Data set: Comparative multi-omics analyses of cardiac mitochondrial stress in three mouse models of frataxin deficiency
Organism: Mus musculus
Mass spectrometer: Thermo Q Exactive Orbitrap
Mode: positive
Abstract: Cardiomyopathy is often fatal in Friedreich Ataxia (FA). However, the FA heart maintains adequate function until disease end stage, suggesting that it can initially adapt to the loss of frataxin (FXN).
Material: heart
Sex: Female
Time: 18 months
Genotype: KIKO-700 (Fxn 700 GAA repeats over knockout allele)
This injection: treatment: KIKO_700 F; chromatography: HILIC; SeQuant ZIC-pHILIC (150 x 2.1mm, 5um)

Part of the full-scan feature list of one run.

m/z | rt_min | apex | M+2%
277.139 | 12.04 | 5.3e4 | -
394.028 | 12.04 | 4.7e4 | -
510.000 | 12.04 | 4.7e4 | -
530.019 | 12.04 | 4.3e4 | -
251.994 | 12.04 | 3.8e4 | -
353.114 | 12.04 | 3.7e4 | -
443.083 | 12.04 | 3.7e4 | -
305.028 | 12.04 | 3.6e4 | -
477.042 | 12.04 | 3.6e4 | -
304.162 | 12.04 | 3.5e4 | -
176.067 | 12.04 | 3.1e4 | -
348.093 | 12.04 | 2.7e4 | -
214.048 | 12.06 | 3.5e5 | -
283.046 | 12.06 | 3.3e5 | -
247.094 | 12.06 | 2.9e5 | -
486.054 | 12.06 | 1.7e5 | -
218.079 | 12.06 | 1.2e5 | -
517.049 | 12.06 | 1.1e5 | -
455.059 | 12.06 | 9.4e4 | -
194.103 | 12.06 | 8.8e4 | -
327.045 | 12.06 | 6.1e4 | -
276.084 | 12.06 | 5.2e4 | -
250.998 | 12.06 | 4.8e4 | -
337.080 | 12.06 | 4.2e4 | -
145.134 | 12.06 | 4.1e4 | -
277.043 | 12.06 | 4.1e4 | -
181.037 | 12.06 | 4.0e4 | -
327.024 | 12.06 | 3.6e4 | -
318.130 | 12.06 | 3.5e4 | -
212.106 | 12.06 | 2.8e4 | -
116.011 | 12.08 | 9.2e4 | -
231.027 | 12.08 | 8.0e4 | -
372.046 | 12.08 | 4.7e4 | -
248.053 | 12.08 | 4.5e4 | -
680.049 | 12.08 | 3.4e4 | -
155.118 | 12.08 | 3.2e4 | -
136.057 | 12.08 | 2.7e4 | -
235.093 | 12.10 | 8.9e4 | -
241.155 | 12.10 | 5.0e4 | -
294.228 | 12.10 | 4.0e4 | -
895.094 | 12.10 | 3.3e4 | -
184.097 | 12.10 | 3.2e4 | -
701.099 | 12.12 | 2.8e5 | -
191.066 | 12.12 | 1.9e5 | -
732.093 | 12.12 | 1.5e5 | -
274.103 | 12.12 | 8.7e4 | -
723.081 | 12.12 | 4.3e4 | -
174.076 | 12.12 | 3.9e4 | -
386.061 | 12.12 | 3.5e4 | -
210.977 | 12.12 | 3.4e4 | -
771.167 | 12.12 | 3.3e4 | -
75.055 | 12.12 | 3.2e4 | -
150.058 | 12.12 | 3.0e4 | -
292.114 | 12.12 | 3.0e4 | -
582.062 | 12.14 | 3.1e5 | -
176.055 | 12.14 | 1.4e5 | -
926.087 | 12.14 | 4.3e4 | -
158.045 | 12.14 | 4.2e4 | -
155.045 | 12.14 | 3.6e4 | -
842.117 | 12.14 | 3.4e4 | -
187.071 | 12.14 | 3.2e4 | -
754.076 | 12.16 | 9.7e4 | -
191.010 | 12.16 | 4.3e4 | -
209.021 | 12.16 | 4.3e4 | -
339.070 | 12.16 | 3.8e4 | -
250.093 | 12.16 | 3.6e4 | -
450.128 | 12.19 | 6.8e4 | -
334.090 | 12.19 | 6.3e4 | -
223.075 | 12.19 | 4.5e4 | -
293.098 | 12.19 | 4.2e4 | -
147.092 | 12.19 | 2.9e4 | -
184.028 | 12.19 | 2.8e4 | -
384.057 | 12.21 | 1.5e5 | -
771.115 | 12.21 | 1.4e5 | -
497.057 | 12.21 | 8.5e4 | -
261.120 | 12.21 | 5.4e4 | -
466.063 | 12.21 | 4.9e4 | -
198.037 | 12.21 | 3.2e4 | -
259.190 | 12.21 | 3.0e4 | -
353.062 | 12.23 | 2.7e5 | -
406.039 | 12.23 | 1.7e5 | -
262.140 | 12.23 | 5.5e4 | -
423.131 | 12.23 | 5.3e4 | -
375.044 | 12.23 | 4.5e4 | -
559.108 | 12.23 | 4.5e4 | -
793.098 | 12.23 | 3.5e4 | -
519.128 | 12.23 | 3.4e4 | -
315.080 | 12.23 | 3.2e4 | -
423.079 | 12.25 | 2.0e5 | -
445.061 | 12.25 | 5.5e4 | -
195.017 | 12.25 | 5.3e4 | -
347.025 | 12.25 | 4.9e4 | -
132.082 | 12.25 | 3.9e4 | -
536.079 | 12.25 | 3.8e4 | -
194.033 | 12.25 | 2.7e4 | -
234.025 | 12.27 | 2.5e5 | -
342.070 | 12.27 | 8.3e4 | -
173.129 | 12.27 | 3.2e4 | -
159.113 | 12.29 | 1.7e5 | -
216.015 | 12.29 | 1.1e5 | -
